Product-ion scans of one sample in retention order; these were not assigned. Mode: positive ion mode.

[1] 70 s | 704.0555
>33%: 644.005 | 8-33%: 455.987	602.019	622.052	645.006	646.016 | <8%: 138.176	167.933	287.950	312.914	338.698	361.829	365.863	370.926	379.014	435.995	453.806	465.206	465.963	486.242	511.948	525.489	540.017	541.383	559.023	582.023	583.418	641.516	643.943	644.274	650.042	659.012	661.019	661.509	685.977	698.011

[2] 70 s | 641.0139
>33%: 602.025 | 8-33%: 454.995	456.978	518.006	582.015	603.007	604.027 | <8%: 125.991	210.964	230.941	297.917	297.993	316.944	319.001	354.224	363.005	386.379	455.978	498.184	526.797	543.022	627.052	639.143

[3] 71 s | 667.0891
>33%: 622.030 | 8-33%: 540.019	558.025	623.027	623.067 | <8%: 123.993	206.970	222.967	224.957	230.970	245.928	246.934	247.930	266.009	267.943	274.934	292.916	298.853	299.974	302.377	313.070	354.941	373.962	374.899	386.899	420.867	439.380	456.745	456.983	475.990	477.992	602.010	605.078	609.401	622.985	665.036

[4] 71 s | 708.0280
>33%: 622.030	705.975 | 8-33%: 128.005	136.989	188.039	212.912	283.992	285.947	286.937	288.935	290.929	348.872	413.980	540.010	558.014	578.971	582.959	588.759	602.025	616.518	644.008	645.007	646.008	697.997	705.710 | <8%: 84.961	230.013	256.926	267.943	268.985	340.254	411.999	412.959	561.644	647.012	683.067

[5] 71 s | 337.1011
>33%: 337.102 | 8-33%: 331.212 | <8%: 107.073	142.994	167.032	171.136	174.936	214.927	219.056	241.045	266.947	292.972	299.052	303.950	310.951	320.190	325.060	332.835	333.013	335.127

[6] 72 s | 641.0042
>33%: 641.005 | 8-33%: 602.025 | <8%: 105.032	125.990	177.947	191.948	200.999	207.155	226.980	234.911	244.915	246.918	285.954	318.157	327.955	349.955	385.879	390.956	391.963	415.957	447.916	455.016	470.902	489.986	513.657	518.005	537.925	538.025	542.012	562.015	566.565	581.609	582.009	590.067	601.946

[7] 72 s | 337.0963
>33%: 85.101	89.060	176.996	188.938	192.035	229.949	252.121	283.958	300.040	320.266	335.161

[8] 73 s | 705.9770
>33%: 644.008	705.987 | 8-33%: 602.026	645.010 | <8%: 154.908	191.958	232.985	267.063	295.004	312.915	325.979	351.965	393.971	442.986	469.930	497.997	516.761	518.938	540.012	563.248	582.011	590.883	601.931	603.031	603.201	604.033	617.733	640.998	643.493	643.955	646.013	661.518	679.573	685.026	688.002	688.060

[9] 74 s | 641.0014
>33%: 641.006 | 8-33%: 602.023 | <8%: 191.888	206.963	247.983	248.907	285.933	294.953	310.924	328.687	353.944	393.962	396.969	438.978	518.000	519.900	519.993	530.103	540.005	582.019	596.140	600.976	601.201	617.971	622.027	629.375	637.976

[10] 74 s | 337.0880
>33%: 135.078	142.968	150.059	151.968	241.971	250.937	254.966	255.082	288.149	292.941	294.140	314.210

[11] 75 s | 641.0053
>33%: 540.013	602.022	641.006 | 8-33%: 186.965	212.919	223.074	228.975	230.924	266.905	276.728	286.908	289.925	330.027	332.019	337.109	355.951	394.979	428.101	435.986	447.938	455.981	482.158	486.822	518.003	519.999	541.932	543.017	556.196	580.893	582.022	603.048	622.033	623.049	629.059	637.958	638.313

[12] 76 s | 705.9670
>33%: 602.023	644.011 | 8-33%: 84.085	331.942	344.978	354.938	395.938	517.992	622.018	637.969	643.964	645.001 | <8%: 149.062	207.022	215.975	230.027	289.927	309.951	333.799	336.011	353.951	354.717	382.673	406.924	479.193	495.947	523.817	535.835	537.943	548.944	549.514	577.580	601.877	641.010	643.869	646.020

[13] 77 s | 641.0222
>33%: 602.023 | 8-33%: 185.948	371.972	374.947	477.989	517.989	540.021	582.018	603.019	637.971 | <8%: 243.946	254.904	289.944	292.920	311.999	333.978	350.944	354.027	375.946	435.969	488.050	490.004	501.984	510.836	514.853	537.998	562.021

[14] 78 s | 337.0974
>33%: 337.101 | 8-33%: 331.213 | <8%: 99.116	191.029	230.906	234.067	268.984	292.829	315.877	331.118	333.226	335.226

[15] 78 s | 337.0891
>33%: 183.012	206.972	228.982	229.953	239.171	251.854	265.122	285.108	309.023	318.907	318.947	319.256	331.215	335.127	335.217

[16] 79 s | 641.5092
>33%: 602.023	641.502 | 8-33%: 182.971	183.953	271.930	283.067	288.981	297.988	315.961	332.932	393.970	416.039	456.955	469.139	476.965	497.995	540.011	555.013	582.020	603.024	617.970	618.413	622.016	625.050	635.174	637.962 | <8%: 229.873	263.106	272.926	347.965	435.960	456.837	538.032

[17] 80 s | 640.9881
>33%: 602.018 | 8-33%: 348.998	455.967	517.999	542.006	562.009	582.011	603.040	604.027 | <8%: 123.985	181.957	227.925	323.978	326.271	386.857	458.050	477.979	522.259	540.868	544.452	583.015	602.606	623.692

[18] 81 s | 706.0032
>33%: 602.018	644.013 | 8-33%: 455.975	582.012	622.045	643.905	645.018	685.976 | <8%: 84.961	87.047	183.957	243.932	261.107	308.987	337.220	349.962	352.991	362.080	364.349	396.215	412.854	413.972	414.858	416.953	420.784	447.243	449.928	474.114	501.927	518.000	540.009	601.912	603.009	641.005	645.417	646.014

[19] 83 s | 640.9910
>33%: 518.003	602.028 | 8-33%: 125.987	245.935	268.922	307.970	309.949	311.944	312.367	327.040	331.024	338.995	339.223	350.984	353.203	373.199	391.046	409.729	415.967	429.993	475.056	477.988	515.247	540.034	542.008	582.017	585.410	602.945	619.394	638.954

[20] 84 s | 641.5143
>33%: 602.023 | 8-33%: 144.012	250.976	338.001	338.728	339.843	353.957	415.970	436.047	497.990	502.450	539.997	582.017	603.026	641.506 | <8%: 253.934	311.952	332.030	338.947	431.378	458.405	542.002	548.737	563.003	577.947	601.832	618.002

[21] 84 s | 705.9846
>33%: 644.010	705.979 | 8-33%: 582.017	602.023	622.029	645.023	685.989 | <8%: 137.022	209.960	245.939	246.922	265.957	287.946	295.852	329.953	371.959	372.909	393.976	398.018	440.858	460.999	512.973	520.010	541.990	550.790	603.029	603.341	611.464	617.858	617.967	639.946	642.950	643.936	646.790	677.991	703.456

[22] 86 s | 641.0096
>33%: 602.018	641.009 | 8-33%: 204.974	289.996	297.255	321.953	331.961	521.986	545.349	597.959	603.017	617.930	622.040 | <8%: 224.940	246.926	325.959	346.880	350.946	371.962	394.278	395.377	409.028	426.021	435.864	458.001	484.968	518.009	527.420	535.602	541.998	542.453	559.106	577.959	584.450

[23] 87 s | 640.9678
>33%: 602.024 | 8-33%: 331.954	455.985	501.996	518.016	542.005	561.982	603.021	604.028	638.994 | <8%: 161.947	227.926	243.931	246.928	254.917	265.945	269.934	298.696	353.958	391.985	414.953	426.893	453.986	491.917	499.109	522.210	538.010	582.025	598.983	601.957	620.961	622.013	635.789

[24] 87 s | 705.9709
>33%: 644.012 | 8-33%: 272.904	602.032	622.023	645.007	646.009	705.976 | <8%: 112.976	187.018	241.955	246.919	274.937	309.314	319.998	333.000	373.051	374.951	389.996	394.974	403.924	413.986	446.831	453.976	476.023	496.898	525.829	538.017	540.000	542.034	577.844	582.054	620.100	641.513	644.762	646.058	649.411

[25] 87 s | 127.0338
>33%: 84.962	102.971 | 8-33%: 86.956	112.017	116.964

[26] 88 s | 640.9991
>33%: 602.018	641.000 | 8-33%: 518.000 | <8%: 83.012	187.942	212.908	227.988	247.936	290.931	373.971	393.963	395.996	427.996	448.011	452.972	476.001	510.750	538.006	538.810	540.008	544.012	557.900	562.002	572.194	582.011	601.294	602.987	603.022	604.008	617.844	619.976	637.957	638.979

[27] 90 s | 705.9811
>33%: 644.013	705.977 | 8-33%: 236.975	269.812	327.957	378.028	393.961	502.516	542.022	582.020	602.016	622.034	645.009	702.738 | <8%: 147.950	186.958	242.975	271.022	300.914	309.950	330.938	372.962	396.894	401.035	452.093	456.000	475.982	480.811	509.083	574.704	635.154	643.861	647.028	662.032	666.683	685.993

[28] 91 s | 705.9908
>33%: 602.017	644.017	705.989 | 8-33%: 278.995	288.931	305.947	331.958	409.479	427.843	469.104	553.961	617.974	643.930	645.011	686.944	690.015 | <8%: 188.123	204.974	246.922	247.931	248.909	254.931	316.946	358.981	391.980	453.999	536.884	573.369	602.958	603.029	610.581	622.044	622.923	644.931	649.764	671.553

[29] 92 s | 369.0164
>33%: 95.091	147.062	153.018	156.994	164.967	207.945	215.889	244.924	247.118	247.934	255.936	268.928	311.966	324.979	327.886	328.999	329.123	337.992	338.731	339.995	341.778	343.258	345.973	347.037	348.727	348.999	351.386	351.922	357.980	358.011	359.010	363.024

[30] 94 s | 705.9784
>33%: 644.013	705.979 | 8-33%: 212.914	518.008	582.020	602.026	622.029	645.013	685.972 | <8%: 158.176	191.020	194.034	202.008	207.015	269.935	276.984	289.952	325.957	332.936	333.955	349.998	356.944	388.881	393.841	434.986	435.963	435.992	475.203	494.949	495.776	534.407	568.921	626.320	631.755	643.735	646.016

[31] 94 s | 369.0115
>33%: 100.970	143.992	147.119	160.969	162.131	164.035	169.044	218.902	229.912	245.930	269.933	275.947	297.995	309.125	324.288	325.904	329.956	338.999	339.220	340.003	348.969	348.997	358.197	359.004	360.249	363.239	367.271 | 8-33%: 222.008	223.063	230.193	306.951	312.154

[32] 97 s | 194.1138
>33%: 194.115 | 8-33%: 135.046 | <8%: 76.972	135.114	136.094	142.978	149.102	169.958	171.039	173.022	174.036

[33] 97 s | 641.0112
>33%: 602.024	641.002 | 8-33%: 183.949	203.025	206.958	239.057	246.921	254.927	311.928	340.002	393.967	395.866	467.090	480.470	538.010	540.006	582.019	601.905	603.009	617.967	622.034 | <8%: 192.961	228.006	230.986	243.943	289.944	333.056	364.912	369.969	391.953	493.965	498.974	518.002	541.999	579.316	616.527

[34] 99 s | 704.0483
>33%: 644.008 | 8-33%: 582.024	602.012	645.013	677.991	685.982 | <8%: 88.111	110.976	255.944	286.935	289.937	307.094	329.951	345.000	346.958	370.877	387.034	393.928	397.461	414.963	417.172	426.706	454.980	518.024	519.920	520.000	531.949	564.692	574.952	599.241	599.893	599.963	622.032	640.999	643.901	686.024

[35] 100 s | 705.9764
>33%: 644.011	705.982 | 8-33%: 602.022	645.008 | <8%: 88.112	189.007	218.957	246.944	248.972	260.946	269.903	276.091	310.997	376.962	402.485	406.111	406.969	415.984	443.187	453.991	477.525	519.117	538.022	558.210	603.022	622.015	623.538	629.293	641.006	642.943	643.847	645.064	646.020	659.006	672.848	704.006

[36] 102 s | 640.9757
>33%: 602.020 | 8-33%: 243.930	265.975	274.922	288.991	290.001	297.991	311.984	314.952	331.956	336.942	347.902	352.005	371.965	382.940	391.858	455.980	465.116	481.007	541.989	559.363	580.906	582.012	592.548	603.027 | <8%: 252.153	308.935	311.945	403.784	490.382	521.989	621.082	621.955

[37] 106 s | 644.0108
>33%: 644.012 | 8-33%: 641.000 | <8%: 183.981	229.920	249.931	266.942	270.938	279.977	311.949	347.989	392.033	439.961	454.946	477.433	486.962	500.006	518.007	530.576	530.974	540.991	541.982	542.007	560.983	562.016	563.003	587.044	602.020	603.055	637.979	640.675	641.160	641.239	641.497	642.021	642.498

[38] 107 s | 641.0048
>33%: 602.023	641.007 | 8-33%: 622.033 | <8%: 191.955	201.004	208.923	209.107	210.878	212.911	220.958	229.918	254.929	263.944	267.928	278.946	288.923	310.948	344.055	370.866	377.957	423.903	455.992	461.817	479.980	491.180	518.008	519.998	539.987	577.962	587.295	603.016	628.321	635.970	637.968

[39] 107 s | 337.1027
>33%: 337.100 | <8%: 144.065	149.023	158.007	209.012	218.903	218.928	247.237	251.086	329.931	331.206	335.165

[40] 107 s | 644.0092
>33%: 644.011 | 8-33%: 602.024	641.005 | <8%: 207.011	244.922	337.104	351.964	352.932	373.965	376.953	415.987	455.996	476.956	500.018	516.951	518.009	538.009	545.732	558.869	562.004	582.016	601.900	602.240	602.408	603.024	635.976	637.954	640.901	641.097	641.173	641.225	641.504

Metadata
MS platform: impact
Run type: blank
Method: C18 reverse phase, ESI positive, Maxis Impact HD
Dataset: Malawi Legume Study
Repository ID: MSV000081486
